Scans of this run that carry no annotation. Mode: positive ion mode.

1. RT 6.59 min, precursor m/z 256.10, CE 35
<peak_mz>196.07</peak_mz>
<abundance>100</abundance>

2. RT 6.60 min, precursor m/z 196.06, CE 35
<peak_mz>100.09 114.05 152.11 108.06 70.11 101.03 178.02 134.13 115.14 153.10</peak_mz>
<abundance>100 49 43 32 8 7 6 4 4 3</abundance>

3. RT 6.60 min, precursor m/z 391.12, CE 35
<peak_mz>196.10</peak_mz>
<abundance>100</abundance>

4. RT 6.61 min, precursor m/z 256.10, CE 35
<peak_mz>196.09</peak_mz>
<abundance>100</abundance>

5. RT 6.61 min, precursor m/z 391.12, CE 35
<peak_mz>196.08 197.07</peak_mz>
<abundance>100 45</abundance>

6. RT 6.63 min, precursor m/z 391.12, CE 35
<peak_mz>196.12 197.07</peak_mz>
<abundance>100 4</abundance>

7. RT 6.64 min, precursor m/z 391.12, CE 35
<peak_mz>196.11 197.06</peak_mz>
<abundance>100 75</abundance>

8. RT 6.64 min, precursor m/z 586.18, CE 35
<peak_mz>390.98 196.06</peak_mz>
<abundance>100 6</abundance>

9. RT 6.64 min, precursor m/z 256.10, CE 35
<peak_mz>196.10</peak_mz>
<abundance>100</abundance>

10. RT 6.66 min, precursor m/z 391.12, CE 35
<peak_mz>196.04 197.08</peak_mz>
<abundance>100 6</abundance>

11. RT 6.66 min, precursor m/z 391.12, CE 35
<peak_mz>196.12 197.12</peak_mz>
<abundance>100 80</abundance>

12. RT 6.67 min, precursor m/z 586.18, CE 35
<peak_mz>390.99 196.03</peak_mz>
<abundance>100 6</abundance>

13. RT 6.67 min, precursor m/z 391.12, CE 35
<peak_mz>196.12 198.08 197.14</peak_mz>
<abundance>100 85 21</abundance>

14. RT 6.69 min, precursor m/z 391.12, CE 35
<peak_mz>196.10 197.16</peak_mz>
<abundance>100 3</abundance>

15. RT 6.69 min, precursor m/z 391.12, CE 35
<peak_mz>196.11 197.11 262.12 263.11</peak_mz>
<abundance>100 44 3 3</abundance>

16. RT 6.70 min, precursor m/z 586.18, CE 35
<peak_mz>391.04 196.15</peak_mz>
<abundance>100 7</abundance>

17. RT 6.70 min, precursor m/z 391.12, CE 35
<peak_mz>196.09 198.05 197.09 263.16 264.10 262.20</peak_mz>
<abundance>100 81 20 7 4 4</abundance>

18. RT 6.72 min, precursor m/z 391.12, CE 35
<peak_mz>196.07</peak_mz>
<abundance>100</abundance>

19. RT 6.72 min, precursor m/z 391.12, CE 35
<peak_mz>196.12 197.09 262.15 263.22 133.10</peak_mz>
<abundance>100 39 15 13 5</abundance>

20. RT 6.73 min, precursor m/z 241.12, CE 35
<peak_mz>196.11</peak_mz>
<abundance>100</abundance>

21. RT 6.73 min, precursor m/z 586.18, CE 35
<peak_mz>391.02 234.19</peak_mz>
<abundance>100 3</abundance>

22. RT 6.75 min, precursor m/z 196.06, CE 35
<peak_mz>100.00 114.07 152.10 108.00 101.09 69.96 134.09 178.13 115.14 88.10</peak_mz>
<abundance>100 51 48 29 7 7 7 6 4 3</abundance>

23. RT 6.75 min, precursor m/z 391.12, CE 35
<peak_mz>196.08 262.10</peak_mz>
<abundance>100 4</abundance>

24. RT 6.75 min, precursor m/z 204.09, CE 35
<peak_mz>186.08</peak_mz>
<abundance>100</abundance>

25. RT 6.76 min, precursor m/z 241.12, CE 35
<peak_mz>196.10</peak_mz>
<abundance>100</abundance>

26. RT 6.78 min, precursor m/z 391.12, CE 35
<peak_mz>196.11 262.18</peak_mz>
<abundance>100 4</abundance>

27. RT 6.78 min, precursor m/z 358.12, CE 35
<peak_mz>342.74 324.87 324.20 288.86 306.91 341.98 180.01 276.79 198.13 341.37</peak_mz>
<abundance>100 89 31 13 12 6 6 5 5 5</abundance>

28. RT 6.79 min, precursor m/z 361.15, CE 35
<peak_mz>343.86 325.89 325.22 343.24 290.01 307.79 342.52 199.13 277.88 181.12</peak_mz>
<abundance>100 90 28 23 13 12 8 5 4 3</abundance>

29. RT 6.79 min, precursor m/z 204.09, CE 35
<peak_mz>186.06 140.15</peak_mz>
<abundance>100 3</abundance>

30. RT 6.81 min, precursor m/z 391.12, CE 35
<peak_mz>196.09 262.17</peak_mz>
<abundance>100 4</abundance>

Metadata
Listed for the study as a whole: Physcomitrium patens, blank sample
Instrument: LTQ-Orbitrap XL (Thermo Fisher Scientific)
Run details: strain: Gransden; treatment: 14C treatment; organism: Physcomitrium patens; tissue: gametophore
Project: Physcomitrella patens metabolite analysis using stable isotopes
